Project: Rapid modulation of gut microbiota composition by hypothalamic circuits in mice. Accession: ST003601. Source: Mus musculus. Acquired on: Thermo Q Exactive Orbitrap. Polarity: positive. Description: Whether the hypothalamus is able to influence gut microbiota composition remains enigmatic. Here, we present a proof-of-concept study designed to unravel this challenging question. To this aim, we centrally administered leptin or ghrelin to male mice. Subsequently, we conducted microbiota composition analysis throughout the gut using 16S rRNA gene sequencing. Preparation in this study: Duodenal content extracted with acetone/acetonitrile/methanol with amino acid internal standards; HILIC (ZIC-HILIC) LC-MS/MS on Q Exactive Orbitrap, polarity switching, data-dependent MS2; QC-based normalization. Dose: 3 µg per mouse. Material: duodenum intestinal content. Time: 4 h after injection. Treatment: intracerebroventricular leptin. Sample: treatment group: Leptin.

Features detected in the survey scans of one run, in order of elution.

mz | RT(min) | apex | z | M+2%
64.5264 | 13.46 | 1.8e6 | - | -
166.0265 | 13.46 | 2.8e5 | - | -
166.0618 | 13.46 | 1.9e5 | - | -
118.0893 | 13.46 | 1.3e5 | - | -
116.0675 | 13.46 | 1.1e5 | - | -
92.0018 | 13.46 | 9.8e4 | - | -
159.1128 | 13.46 | 7.4e4 | - | -
178.1225 | 13.46 | 7.3e4 | - | -
81.0252 | 13.46 | 7.3e4 | - | -
86.0236 | 13.46 | 7.0e4 | - | -
382.2260 | 13.52 | 1.5e6 | 2 | -
258.1284 | 13.52 | 1.5e6 | - | -
553.1687 | 13.52 | 5.9e5 | - | -
86.0712 | 13.52 | 4.8e5 | - | -
131.0815 | 13.52 | 4.3e5 | - | -
258.1405 | 13.52 | 3.8e5 | - | -
117.0658 | 13.52 | 3.3e5 | - | -
387.2963 | 13.52 | 1.9e5 | - | -
443.5887 | 13.52 | 1.5e5 | - | -
358.0345 | 13.52 | 1.3e5 | - | -
173.1284 | 13.52 | 1.2e5 | - | -
71.0710 | 13.52 | 1.0e5 | - | -
105.1103 | 13.52 | 9.9e4 | - | -
165.1021 | 13.52 | 8.5e4 | - | -
579.3242 | 13.52 | 8.5e4 | - | -
199.1078 | 13.52 | 7.7e4 | - | -
371.1686 | 13.57 | 7.4e5 | 1 | -
515.3548 | 13.57 | 4.0e5 | - | -
160.0756 | 13.57 | 2.8e5 | - | -
308.0904 | 13.57 | 2.0e5 | - | -
221.0180 | 13.57 | 1.6e5 | - | -
75.0634 | 13.57 | 1.4e5 | - | -
79.9897 | 13.62 | 7.7e5 | - | -
163.0712 | 13.62 | 5.7e5 | - | -
368.2288 | 13.62 | 5.1e5 | - | -
83.0403 | 13.62 | 2.4e5 | - | -
138.1025 | 13.62 | 1.2e5 | - | -
166.0798 | 13.62 | 8.8e4 | - | -
269.1605 | 13.68 | 1.5e6 | - | -
275.1347 | 13.68 | 9.2e5 | - | -
